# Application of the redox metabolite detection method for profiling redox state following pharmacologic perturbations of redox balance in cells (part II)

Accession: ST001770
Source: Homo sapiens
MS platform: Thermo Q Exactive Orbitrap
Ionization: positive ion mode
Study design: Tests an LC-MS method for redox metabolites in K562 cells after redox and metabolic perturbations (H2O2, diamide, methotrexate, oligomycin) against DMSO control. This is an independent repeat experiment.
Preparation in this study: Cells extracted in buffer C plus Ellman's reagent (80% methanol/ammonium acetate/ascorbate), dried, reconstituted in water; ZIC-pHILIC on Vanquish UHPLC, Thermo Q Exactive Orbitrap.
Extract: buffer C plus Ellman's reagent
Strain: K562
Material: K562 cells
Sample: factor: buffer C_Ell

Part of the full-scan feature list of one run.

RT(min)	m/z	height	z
3.81	440.267	1.7e5	-
3.81	114.066	1.3e5	-
3.81	532.439	1.3e5	-
3.81	285.133	1.3e5	-
3.81	158.096	1.1e5	-
3.81	272.160	1.0e5	-
3.81	81.393	8.4e4	-
3.81	81.394	8.0e4	-
3.81	800.614	7.9e4	-
3.85	688.217	8.1e5	-
3.85	213.098	4.9e5	-
3.85	190.107	4.5e5	-
3.85	157.170	3.6e5	-
3.85	841.947	2.9e5	-
3.85	421.334	1.8e5	-
3.85	576.409	1.7e5	-
3.85	119.085	1.6e5	-
3.85	161.096	1.5e5	-
3.85	702.539	1.4e5	-
3.85	719.540	1.3e5	-
3.85	503.042	1.3e5	-
3.85	290.123	1.3e5	-
3.85	832.585	1.0e5	-
3.85	83.775	1.0e5	-
3.85	400.243	1.0e5	-
3.85	163.075	7.9e4	-
3.85	94.099	7.4e4	-
3.88	197.128	3.9e5	-
3.88	214.091	3.2e5	-
3.88	412.936	2.7e5	-
3.88	194.084	2.6e5	-
3.88	313.175	1.9e5	-
3.88	421.959	1.8e5	-
3.88	399.249	1.3e5	-
3.88	818.928	1.3e5	-
3.88	286.175	1.2e5	-
3.88	333.334	9.4e4	-
3.88	98.984	9.3e4	-
3.88	812.670	9.0e4	-
3.88	264.143	8.8e4	-
3.92	178.986	1.5e5	-
3.92	191.164	1.1e5	-
3.92	235.169	9.4e4	-
3.92	254.102	9.1e4	-
3.95	338.104	5.3e5	-
3.95	138.102	3.4e5	-
3.95	335.269	1.2e5	-
3.95	86.060	1.0e5	-
3.95	142.086	8.3e4	-
3.95	141.138	8.0e4	-
3.95	172.097	7.6e4	-
3.99	227.102	2.5e5	-
3.99	91.054	9.8e4	-
4.02	251.077	6.1e5	-
4.02	436.932	2.0e5	-
4.02	257.113	1.7e5	-
4.02	330.008	1.2e5	-
4.02	119.089	9.3e4	-
4.06	137.046	5.8e5	-
4.06	172.060	4.4e5	-
4.06	257.076	1.8e5	-
4.06	260.149	1.3e5	-
4.06	245.149	8.9e4	-
4.09	491.982	3.8e5	-
4.09	816.642	1.1e5	-
4.09	180.087	9.4e4	-
4.13	112.050	2.8e5	-
4.13	258.108	2.1e5	-
4.13	818.927	1.2e5	-
4.16	167.081	6.9e5	-
4.16	413.952	5.3e5	-
4.16	90.108	7.5e4	-
4.20	445.034	1.9e5	-
4.23	155.081	8.6e5	-
4.27	444.031	8.7e5	-
4.27	414.978	3.8e5	-
4.27	215.102	3.7e5	-
4.27	512.140	2.7e5	-
4.27	143.081	2.2e5	-
4.27	240.142	1.7e5	-
4.30	336.023	6.2e5	-
4.30	186.076	2.6e5	-
4.30	180.065	2.1e5	-
4.34	351.010	3.1e5	-
4.38	290.123	5.9e5	-
4.38	220.204	1.5e5	-
4.41	380.963	6.1e5	-
4.41	350.986	3.7e5	-
4.41	91.054	1.4e5	-
4.45	364.989	3.8e5	-
4.45	166.072	2.7e5	-
4.45	90.546	1.7e5	-
4.45	90.108	1.0e5	-
4.48	413.951	6.2e5	-
4.48	412.861	2.6e5	-
4.48	103.751	1.5e5	-
4.52	414.100	6.0e5	-
4.52	813.972	4.1e5	-
4.52	415.160	2.4e5	-
4.55	143.081	2.8e5	-
4.59	414.222	6.1e5	-
4.59	220.102	5.5e5	-
4.59	125.071	3.8e5	-
4.59	115.063	3.3e5	-
4.59	89.995	3.3e5	-
4.62	413.781	9.5e5	-
4.62	396.979	9.3e5	-
4.62	103.500	8.4e5	-
4.62	89.997	3.9e5	-
4.62	328.138	2.0e5	-
4.62	73.617	1.6e5	-
4.62	73.616	1.4e5	-
4.66	812.976	9.6e5	-
4.66	221.115	8.1e5	-
4.66	90.055	6.3e5	-
4.66	98.023	5.3e5	-
4.69	227.084	8.1e5	-
4.69	215.139	7.0e5	-
4.69	180.076	5.4e5	-
4.69	114.037	4.1e5	-
4.69	307.110	3.5e5	-
4.69	220.203	3.3e5	-
4.69	168.011	3.1e5	-
4.73	158.117	1.0e6	-
4.73	91.054	9.2e5	-
4.73	229.154	8.1e5	-
4.73	138.066	4.3e5	-
4.73	128.053	3.1e5	-
4.73	174.058	3.0e5	-
4.73	77.038	2.9e5	-
4.73	410.174	2.2e5	-
4.73	88.278	2.0e5	-
4.73	120.115	1.9e5	-
4.73	290.153	1.4e5	-
4.76	426.205	4.9e5	-
4.76	107.049	4.7e5	-
4.76	121.078	4.3e5	-
4.76	319.020	4.1e5	-
4.76	171.103	4.0e5	-
4.76	227.139	3.5e5	-
4.76	336.109	3.3e5	-
4.76	143.154	1.8e5	-
4.76	148.076	1.7e5	-
4.76	242.100	1.5e5	-
4.76	308.117	1.1e5	-
4.80	175.110	1.0e6	-
4.80	166.080	9.5e5	-
4.80	289.055	7.8e5	-
4.80	167.083	6.1e5	-
4.80	128.101	4.7e5	-
4.80	703.573	4.0e5	1
4.80	111.081	3.5e5	-
4.80	572.085	3.0e5	-
4.80	814.630	2.9e5	1
4.80	166.110	2.1e5	-
4.80	170.081	2.1e5	-
4.80	189.123	2.0e5	-
4.80	290.123	1.8e5	-
4.80	404.218	1.8e5	-
4.80	172.097	1.7e5	-
4.80	421.335	1.7e5	-
4.80	120.088	1.6e5	-
4.80	125.097	1.4e5	-
4.80	246.170	1.4e5	-
4.80	159.117	1.3e5	-
4.80	279.134	1.1e5	-
4.80	594.030	1.0e5	-
4.83	746.604	5.8e5	-
4.83	88.076	5.1e5	-
4.83	758.568	4.4e5	-
4.83	200.092	3.6e5	-
4.83	217.118	3.1e5	-
4.83	375.098	2.4e5	-
4.83	132.065	2.3e5	-
4.83	718.573	2.0e5	-
4.83	446.980	1.9e5	-
4.83	447.973	1.8e5	-
4.83	475.953	1.8e5	-
4.87	86.060	8.3e5	-
4.87	126.022	4.5e5	-
4.87	706.537	3.6e5	-
4.87	735.572	2.1e5	-
4.87	830.904	1.4e5	-
4.87	204.087	9.4e4	-
4.87	292.139	8.7e4	-
4.87	159.076	8.4e4	-
4.87	328.150	8.1e4	-
4.87	90.658	7.0e4	-
4.91	787.603	6.9e5	-
4.91	276.144	6.0e5	-
4.91	762.590	5.4e5	-
4.91	414.029	4.0e5	-
4.91	436.931	3.8e5	-
4.91	759.571	2.8e5	-
4.91	346.160	2.6e5	-
4.91	813.683	2.5e5	-
4.91	168.032	2.3e5	-
4.91	279.159	2.3e5	-
4.91	391.284	1.7e5	1
4.91	255.097	1.6e5	-
4.91	201.123	1.6e5	-
4.91	128.070	1.6e5	-
4.91	111.092	1.5e5	-
4.91	192.087	1.5e5	-
4.91	418.008	1.3e5	-
4.91	272.160	1.3e5	-
4.91	396.979	9.4e4	-
4.91	158.081	9.0e4	-
4.91	414.233	7.8e4	-
4.91	169.133	7.1e4	-
4.94	351.010	4.2e5	1
4.94	345.087	3.2e5	-
4.94	182.048	3.0e5	-
4.94	381.111	2.2e5	-
4.94	440.267	1.9e5	-
4.94	395.127	1.9e5	-
4.94	313.175	1.9e5	-
4.94	440.184	1.7e5	-
4.94	122.096	1.7e5	-
4.94	746.567	1.7e5	-
4.94	532.384	1.6e5	-
4.94	338.034	1.6e5	-
4.94	84.509	1.3e5	-
4.94	790.621	1.2e5	-
4.94	247.092	1.1e5	-
4.94	193.002	1.1e5	-
4.94	748.613	9.3e4	-
4.94	350.002	9.1e4	-
4.94	383.217	8.3e4	-
4.94	192.051	7.5e4	-
4.94	127.050	5.8e4	-
4.98	156.065	6.8e5	-
4.98	734.568	4.1e5	-
4.98	174.076	3.0e5	-
4.98	139.098	2.7e5	-
4.98	90.548	2.6e5	-
4.98	367.005	2.5e5	-
4.98	114.055	1.7e5	-
4.98	444.032	1.7e5	-
4.98	218.102	1.6e5	-
4.98	474.009	1.4e5	-
4.98	219.134	1.4e5	-
4.98	426.169	1.3e5	-
4.98	302.123	1.2e5	-
4.98	460.269	1.1e5	-
4.98	532.439	1.0e5	-
4.98	488.358	1.0e5	-
4.98	220.109	9.9e4	-
4.98	557.010	9.5e4	-
4.98	335.033	7.5e4	-
4.98	806.567	6.5e4	-
4.98	819.930	5.8e4	-
4.98	314.109	5.6e4	-
5.01	144.065	5.8e5	-
5.01	90.547	2.0e5	-
5.01	450.933	1.4e5	-
5.01	161.038	1.4e5	-
5.01	418.938	1.3e5	-
5.01	544.033	1.2e5	-
5.01	263.160	1.1e5	-
5.01	178.986	1.0e5	-
5.01	537.166	8.6e4	-
5.01	290.134	8.5e4	-
5.01	391.218	8.3e4	-
5.01	415.211	6.9e4	-
5.01	151.112	6.3e4	-
5.01	446.347	5.5e4	-
5.05	201.087	3.7e5	-
5.05	560.470	9.2e4	-
5.05	142.086	8.9e4	-
5.05	90.659	7.5e4	-
5.08	148.060	4.2e5	-
5.08	125.090	3.1e5	-
5.08	382.033	1.9e5	-
5.08	188.092	1.4e5	-
5.08	496.939	1.1e5	-
5.08	394.207	1.1e5	-
5.08	217.154	9.4e4	-
5.12	178.086	4.6e5	-
5.12	334.222	7.9e4	-
5.12	312.228	7.6e4	-
5.12	127.123	6.8e4	-
5.12	250.128	6.6e4	-
5.12	350.326	5.9e4	-
5.15	383.399	8.6e4	-
5.15	437.935	6.0e4	-
5.19	284.196	8.7e5	-
5.19	262.164	6.3e5	1
5.19	139.123	3.8e5	-
5.19	427.073	2.7e5	-
5.19	340.267	1.3e5	-
5.19	166.072	9.5e4	-
5.19	168.065	8.6e4	-
5.19	344.227	6.8e4	-
5.19	447.347	5.8e4	-
5.23	301.048	7.7e5	-
5.23	148.097	3.6e5	-
5.23	838.912	3.1e5	-
5.23	184.181	2.6e5	-
5.23	158.154	2.5e5	-
5.23	89.071	2.2e5	-
5.23	330.059	1.8e5	-
5.23	298.114	1.6e5	-
5.23	208.064	1.4e5	-
5.23	242.113	1.3e5	-
5.23	245.077	1.3e5	-
5.23	123.092	1.3e5	-
5.23	372.065	1.2e5	-
5.23	158.096	1.1e5	-
5.23	436.342	9.7e4	-
5.23	316.150	9.7e4	-
5.23	298.096	9.1e4	-
5.23	500.043	8.3e4	-
5.23	509.217	8.3e4	-
5.23	137.046	7.2e4	-
5.23	365.206	7.2e4	-
5.23	235.080	7.1e4	-
5.23	810.597	6.7e4	-
5.23	256.175	6.3e4	-
5.23	474.379	6.2e4	-
5.26	83.060	1.7e5	-
5.26	244.118	7.3e4	-
5.26	272.041	7.3e4	-
5.26	212.085	6.8e4	-
5.26	242.158	5.9e4	-
5.26	129.139	5.9e4	-
5.26	158.081	4.9e4	-
5.30	132.097	1.0e6	-
5.30	258.108	4.1e5	-
5.30	126.066	2.6e5	-
5.30	146.980	2.5e5	-
5.30	744.589	2.2e5	1
5.30	120.065	1.7e5	-
5.30	132.094	1.6e5	-
5.30	512.206	1.1e5	-
5.30	179.107	9.9e4	-
5.30	120.056	9.4e4	-
5.30	300.201	8.4e4	-
5.30	174.055	7.7e4	-
5.33	144.102	9.3e5	1
5.33	630.048	9.0e5	1
5.33	271.038	7.1e5	-
5.33	202.180	7.0e5	-
5.33	187.108	6.2e5	-
5.33	92.110	6.2e5	-
5.33	331.002	5.1e5	-
5.33	245.149	4.6e5	-
5.33	136.062	4.1e5	-
5.33	129.066	3.8e5	-
5.33	138.102	3.6e5	-
5.33	228.195	3.2e5	-
5.33	186.076	3.2e5	-
5.33	747.608	3.1e5	-
5.33	782.960	3.1e5	1
5.33	136.076	2.9e5	-
5.33	332.331	2.9e5	1
5.33	86.099	2.8e5	-
5.33	386.989	2.6e5	-
5.33	852.887	2.1e5	1
5.33	159.149	2.1e5	-
5.33	138.116	1.9e5	-
5.33	146.060	1.8e5	-
5.33	138.122	1.5e5	-
5.33	183.078	1.5e5	-
5.33	772.619	1.4e5	-
5.33	839.913	1.3e5	-
5.33	469.436	1.3e5	-
5.33	576.410	1.2e5	-
5.33	185.165	1.2e5	-
5.33	444.331	1.2e5	-
5.33	774.634	1.2e5	-
5.33	167.154	1.1e5	-
5.33	252.102	1.1e5	-
5.33	147.080	1.1e5	-
5.33	358.198	1.0e5	-
5.33	174.112	9.0e4	-
5.33	719.576	8.8e4	-
5.33	154.086	8.6e4	-
5.33	145.170	8.2e4	-
5.33	126.091	8.1e4	-
5.33	336.326	7.3e4	-
5.33	150.112	7.1e4	-
5.33	178.107	6.3e4	-
5.33	84.619	5.6e4	-
5.37	370.233	9.0e5	1
5.37	203.103	8.4e5	-
5.37	111.055	6.5e5	-
5.37	132.107	6.1e5	-
5.37	221.092	4.6e5	-
5.37	804.942	3.9e5	1
5.37	133.099	3.5e5	-
5.37	313.143	3.2e5	-
5.37	720.588	2.5e5	1
5.37	243.170	2.3e5	-
5.37	132.143	2.3e5	-
5.37	244.190	2.1e5	-
5.37	166.053	1.9e5	-
5.37	560.045	1.8e5	-
5.37	87.093	1.8e5	-
5.37	323.030	1.6e5	-
